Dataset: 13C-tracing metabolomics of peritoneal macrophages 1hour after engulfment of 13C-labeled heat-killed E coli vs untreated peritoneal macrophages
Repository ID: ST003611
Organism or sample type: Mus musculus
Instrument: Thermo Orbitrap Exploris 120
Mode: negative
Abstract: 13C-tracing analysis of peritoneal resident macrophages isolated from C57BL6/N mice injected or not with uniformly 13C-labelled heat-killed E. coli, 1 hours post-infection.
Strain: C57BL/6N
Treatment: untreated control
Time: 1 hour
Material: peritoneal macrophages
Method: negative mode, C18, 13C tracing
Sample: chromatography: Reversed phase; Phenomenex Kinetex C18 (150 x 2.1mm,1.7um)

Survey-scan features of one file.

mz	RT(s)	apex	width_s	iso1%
134.895	205	2.3e6	2	-
117.929	205	3.8e6	1	-
117.929	206	3.5e6	2	-
116.929	209	3.1e7	4	-
145.963	211	3.2e6	3	-
116.929	211	3.2e7	2	-
118.918	212	8.5e6	2	-
118.918	212	9.9e6	2	-
112.986	213	3.0e6	3	-
116.929	213	3.5e7	2	-
145.963	213	3.3e6	4	-
117.929	214	4.5e6	6	-
118.918	215	2.0e7	2	-
116.929	215	4.2e7	1	-
341.174	215	2.6e6	34	-
118.918	215	2.1e7	2	-
677.550	215	2.3e6	39	49
701.594	215	1.2e6	34	-
343.171	215	1.1e6	29	-
117.929	216	5.7e6	2	-
145.963	216	3.3e6	4	-
136.892	216	1.3e6	1	-
116.929	217	6.5e7	2	-
118.927	218	2.0e6	2	-
117.929	220	9.0e6	6	-
114.934	220	4.3e6	7	-
116.929	220	7.9e7	3	0
134.895	220	7.6e6	5	-
158.939	220	6.9e6	9	2
136.892	220	2.4e6	4	-
275.054	220	1.4e6	18	-
97.066	220	1.0e6	5	-
283.264	221	2.6e8	3	20
567.536	221	1.2e7	2	39
613.560	221	1.2e7	3	41
319.241	221	3.6e6	2	22
757.657	221	2.3e6	3	44
173.046	221	1.8e6	8	-
523.349	221	1.2e6	2	-
379.252	221	8.8e6	3	20
88.004	221	3.1e6	2	-
116.929	221	7.4e7	2	-
445.372	221	2.7e6	4	-
118.927	221	2.3e6	2	-
159.066	221	2.2e6	6	10
101.024	222	1.9e6	3	-
128.035	222	1.1e6	1	-
589.469	222	1.1e6	3	35
88.004	222	3.9e6	1	-
103.040	222	2.4e6	1	-
863.566	222	1.3e6	3	47
329.288	222	1.3e6	2	19
87.009	222	1.2e6	6	-
131.035	222	1.2e6	2	-
788.545	222	6.4e6	2	49
722.513	222	3.9e6	3	47
760.513	222	2.8e6	2	42
786.529	222	2.5e6	2	48
766.539	222	2.3e6	3	50
836.545	222	2.2e6	2	62
834.529	222	1.8e6	2	48
810.529	222	1.6e6	2	52
700.529	222	1.4e6	3	35
744.555	222	1.4e6	3	50
221.121	222	1.3e6	38	13
215.092	222	1.1e6	5	16
748.529	223	1.3e6	3	53
155.002	223	1.2e6	3	-
473.385	223	1.1e6	3	31
129.056	223	1.0e6	15	-
533.406	223	6.8e6	2	33
818.592	223	2.6e6	3	55
365.219	223	2.3e6	3	11
305.197	223	1.9e6	3	12
239.078	223	1.3e6	37	10
701.594	223	1.3e6	2	57
375.294	223	5.4e6	2	19
145.963	223	3.3e6	11	-
519.391	223	1.8e6	2	34
761.581	223	1.5e6	2	42
844.607	223	1.2e6	2	53
141.017	224	8.1e6	2	-
141.017	225	1.3e7	2	4
127.001	225	1.6e6	2	4
89.024	225	1.0e6	5	-
145.051	225	1.3e6	5	6
198.897	225	2.1e6	1	-
171.103	225	1.1e6	5	7
276.875	226	1.4e6	2	-
134.895	226	3.6e6	8	-
96.960	226	1.2e6	2	-
136.892	226	1.1e6	9	-
116.929	228	5.3e6	3	-
118.918	228	2.0e6	3	-
116.929	229	6.1e6	1	-
195.906	230	1.0e6	2	9
194.906	230	6.4e6	5	-
116.929	230	6.3e6	1	-
116.929	231	6.2e6	1	-
195.906	231	1.0e6	7	-
118.918	232	2.8e6	5	-
194.906	232	5.3e6	33	-
116.929	233	6.2e6	2	-
118.918	234	2.8e6	5	-
116.929	235	5.9e6	1	-
116.929	235	5.8e6	2	-
116.929	236	5.7e6	1	-
116.929	236	5.7e6	2	-
202.079	238	1.8e6	31	-
145.963	238	2.9e6	27	-
116.929	241	5.1e6	3	-
141.017	243	1.5e6	6	-
116.929	243	4.4e6	1	-
141.017	244	2.3e6	1	-
141.017	245	2.9e6	1	-
116.929	248	4.4e6	4	-
116.929	250	4.3e6	1	-
116.929	255	3.8e6	1	-
141.017	255	1.8e6	3	-
116.929	255	3.9e6	2	-
141.017	259	1.7e6	5	-
145.963	263	2.7e6	4	-
141.017	263	1.6e6	1	-
116.929	265	3.7e6	2	-
141.017	268	1.6e6	3	-
116.929	270	3.5e6	4	-
141.017	271	1.5e6	16	-
145.963	272	2.8e6	17	-
116.929	276	3.3e6	2	-
116.929	279	3.4e6	3	-
116.929	280	3.2e6	1	-
116.929	283	3.1e6	2	-
194.906	284	2.2e6	1	-
116.929	286	3.1e6	1	-
116.929	286	3.2e6	2	-
194.906	287	2.1e6	13	-
116.929	288	3.3e6	3	-
141.017	288	1.5e6	4	-
116.929	292	3.0e6	3	-
141.017	293	1.4e6	7	-
116.929	295	2.8e6	1	-
116.929	296	3.0e6	1	-
141.017	296	1.4e6	3	-
